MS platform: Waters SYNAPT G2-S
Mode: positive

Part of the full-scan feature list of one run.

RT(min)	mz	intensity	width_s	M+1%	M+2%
14.70	651.113	6.9e3	25	-	-
14.70	821.121	3.7e3	47	-	-
14.70	484.114	3.5e3	34	-	-
14.70	813.666	3.2e3	47	116	-
14.70	136.062	2.9e3	68	-	-
14.77	842.823	7.4e3	30	-	-
14.77	848.423	5.8e3	72	-	-
14.77	172.108	5.5e3	38	-	-
14.77	763.159	4.9e3	42	116	-
14.77	822.695	4.4e3	30	-	-
14.77	825.760	4.0e3	34	-	-
14.77	837.182	3.9e3	26	-	-
14.77	781.524	3.7e3	25	-	-
14.77	848.746	3.1e3	35	-	-
14.77	760.051	2.9e3	16	-	-
14.85	814.597	8.6e3	26	-	-
14.85	816.136	6.8e3	21	-	-
14.85	128.071	5.8e3	26	-	-
14.85	814.198	4.6e3	42	124	-
14.85	763.401	4.2e3	47	-	-
14.85	515.764	4.0e3	21	-	-
14.85	798.409	3.8e3	25	-	-
14.85	781.295	3.8e3	21	-	-
14.85	816.318	3.5e3	30	-	-
14.85	818.145	3.5e3	26	-	-
14.91	828.296	9.4e3	30	59	-
14.91	689.274	9.2e3	17	-	-
14.91	689.353	8.3e3	21	-	-
14.91	814.612	7.9e3	44	-	-
14.91	828.873	7.7e3	21	-	-
14.91	817.686	6.7e3	25	-	-
14.91	816.047	6.6e3	26	-	-
14.91	764.804	6.3e3	25	-	-
14.91	817.410	6.0e3	17	-	-
14.91	817.590	5.8e3	16	-	-
14.91	828.964	5.5e3	30	99	-
14.91	759.970	5.5e3	16	-	-
14.91	759.887	5.2e3	21	-	-
14.91	814.693	5.1e3	16	-	-
14.91	760.137	5.0e3	21	-	-
14.91	829.245	4.8e3	34	-	-
14.91	821.008	4.7e3	44	-	-
14.91	829.061	4.3e3	30	-	-
14.91	814.676	4.0e3	21	-	-
14.91	764.936	3.7e3	26	-	-
14.91	849.800	3.4e3	30	-	-
14.97	821.789	5.2e3	21	-	-
14.97	158.092	4.7e3	38	-	-
14.97	828.776	4.6e3	35	-	-
14.97	814.745	4.3e3	21	-	-
14.97	827.419	3.2e3	47	-	-
14.97	828.593	2.8e3	33	-	-
14.97	793.745	2.6e3	25	-	-
15.12	508.757	7.5e3	33	55	-
15.12	827.903	3.0e3	26	-	-
15.20	360.184	6.9e3	30	-	-
15.20	317.217	5.5e3	25	-	-
15.20	543.130	3.9e3	38	-	-
15.26	828.084	6.2e3	17	-	-
15.26	710.072	5.5e3	12	-	-
15.26	828.252	5.0e3	12	-	-
15.26	205.155	4.3e3	29	-	-
15.26	619.253	4.0e3	25	-	-
15.26	828.416	3.7e3	30	-	-
15.26	347.228	3.3e3	21	-	-
15.26	451.736	2.7e3	29	-	-
15.26	258.110	2.6e3	26	-	-
15.26	289.139	2.2e3	21	-	-
15.26	118.086	2.0e3	58	-	-
15.35	298.187	9.5e3	38	15	-
15.35	162.112	3.1e3	70	-	-
15.35	783.983	2.9e3	21	-	-
15.35	412.247	2.5e3	29	-	-
15.35	297.144	2.5e3	42	-	-
15.35	476.275	2.2e3	17	-	-
15.35	296.168	1.2e3	29	-	-
15.41	380.094	4.3e3	29	-	-
15.41	330.165	3.6e3	21	-	-
15.41	104.107	3.0e3	34	-	-
15.41	385.724	2.0e3	17	56	-
15.41	610.826	1.7e3	16	-	-
15.41	614.163	1.6e3	26	-	-
15.41	193.131	1.4e3	29	-	-
15.41	442.128	9.5e2	29	-	-
15.41	648.271	8.9e2	29	-	-
15.47	296.065	5.3e3	29	-	-
15.47	381.078	2.8e3	29	-	-
15.47	442.752	2.5e3	21	35	-
15.47	236.992	1.2e3	16	-	-
15.47	307.043	1.1e3	24	-	-
15.47	375.098	8.3e2	21	-	-
15.55	627.198	5.7e3	24	33	-
15.55	209.010	2.2e3	65	-	-
15.55	511.301	1.1e3	22	-	-
15.55	759.585	1.1e3	29	61	-
15.55	773.592	1.0e3	37	-	-
15.55	510.798	7.8e2	29	-	-
15.55	551.330	7.3e2	51	-	-
15.61	799.620	1.8e3	22	53	-
15.61	785.605	1.5e3	17	-	-
15.61	763.223	1.2e3	37	-	-
15.61	447.137	8.9e2	25	-	-
15.61	824.552	8.1e2	21	-	-
15.61	838.608	7.3e2	17	-	-
15.69	813.632	5.2e3	20	60	-
15.69	839.645	4.2e3	20	49	-
15.69	787.619	4.1e3	20	58	-
15.69	268.978	2.8e3	70	-	-
15.69	100.076	2.3e3	41	-	-
15.69	761.603	2.1e3	25	63	-
15.69	780.705	1.5e3	32	-	-
15.69	284.136	1.2e3	53	-	-
15.69	792.709	9.2e2	32	-	-
15.69	328.963	8.7e2	53	-	-
15.69	805.635	6.0e2	46	-	-
15.75	789.633	8.3e3	29	48	16
15.75	827.647	6.7e3	24	47	-
15.75	282.051	5.7e3	198	-	-
15.75	801.634	5.5e3	24	62	-
15.75	266.999	5.2e3	78	-	-
15.75	343.015	3.4e3	66	22	-
15.75	416.036	3.4e3	112	-	-
15.75	775.612	3.1e3	34	31	-
15.75	417.033	2.6e3	137	-	-
15.75	768.705	1.9e3	25	-	-
15.75	806.717	1.8e3	20	55	-
15.75	787.604	1.5e3	46	-	-
15.75	265.020	1.2e3	98	-	-
15.75	818.722	8.4e2	25	-	-
15.75	754.697	7.0e2	17	-	-
15.75	800.684	5.8e2	24	-	-
15.75	147.066	5.1e2	29	-	-
15.83	820.736	4.8e3	20	47	-
15.83	794.720	4.1e3	25	50	-
15.83	782.720	3.7e3	24	45	-
15.83	775.622	2.8e3	29	-	-
15.83	846.752	2.6e3	29	46	-
15.83	575.500	2.0e3	34	-	-
15.83	489.053	1.9e3	169	-	-
15.83	834.762	1.8e3	20	-	-
15.83	509.453	1.5e3	46	-	-
15.83	445.118	1.3e3	58	48	-
15.83	815.708	1.2e3	37	48	-
15.83	521.455	1.2e3	20	-	-
15.83	825.687	1.1e3	17	-	-
15.83	291.994	1.1e3	79	-	-
15.83	832.728	1.0e3	20	-	-
15.83	577.124	9.9e2	95	-	-
15.83	801.680	9.5e2	29	-	-
15.83	282.994	8.6e2	82	-	-
15.83	120.983	8.1e2	61	-	-
15.83	563.070	7.2e2	49	-	-
15.83	844.743	5.5e2	41	-	-
15.83	281.188	4.1e2	29	-	-
15.89	822.751	7.0e3	25	53	-
15.89	796.736	6.9e3	25	38	15
15.89	207.032	5.7e3	107	-	-
15.89	808.735	4.8e3	24	48	-
15.89	523.469	4.1e3	29	41	-
15.89	326.965	3.9e3	83	31	-
15.89	431.085	3.3e3	111	-	-
15.89	834.746	2.7e3	29	65	-
15.89	400.983	2.1e3	66	35	31
15.89	816.665	2.0e3	37	-	-
15.89	563.501	1.5e3	29	-	-
15.89	267.999	1.3e3	103	-	-
15.89	827.707	1.0e3	37	82	-
15.89	495.438	9.5e2	70	-	-
15.89	640.585	9.3e2	34	-	-
15.89	357.012	8.9e2	148	-	-
15.89	841.719	7.6e2	37	-	-
15.89	807.717	5.2e2	41	-	-
15.89	413.264	4.0e2	41	-	-
15.95	415.035	7.8e3	202	-	-
15.95	848.765	6.8e3	25	44	-
15.95	810.751	6.6e3	29	60	18
15.95	836.765	5.6e3	25	46	-
15.95	221.084	4.2e3	198	-	-
15.95	537.485	3.6e3	32	30	-
15.95	549.483	2.9e3	25	53	-
15.95	565.517	1.8e3	46	55	-
15.95	829.721	1.6e3	25	51	-
15.95	324.986	1.6e3	75	-	-
15.95	601.513	1.4e3	25	-	-
15.95	490.054	1.1e3	75	-	-
15.95	192.980	1.1e3	58	-	-
15.95	801.698	9.8e2	37	-	-
15.95	268.997	8.7e2	98	-	-
15.95	787.670	8.3e2	24	-	-
15.95	535.468	8.3e2	49	-	-
15.95	290.015	5.6e2	32	-	-
15.95	843.742	5.3e2	29	-	-
15.95	570.591	4.8e2	20	-	-
16.03	551.501	6.1e3	32	40	-
16.03	283.048	3.6e3	156	22	-
16.03	603.531	2.2e3	34	40	-
16.03	371.064	1.8e3	83	-	-
16.03	668.621	1.7e3	29	-	-
16.03	237.079	1.4e3	112	-	-
16.03	208.032	1.3e3	66	-	-
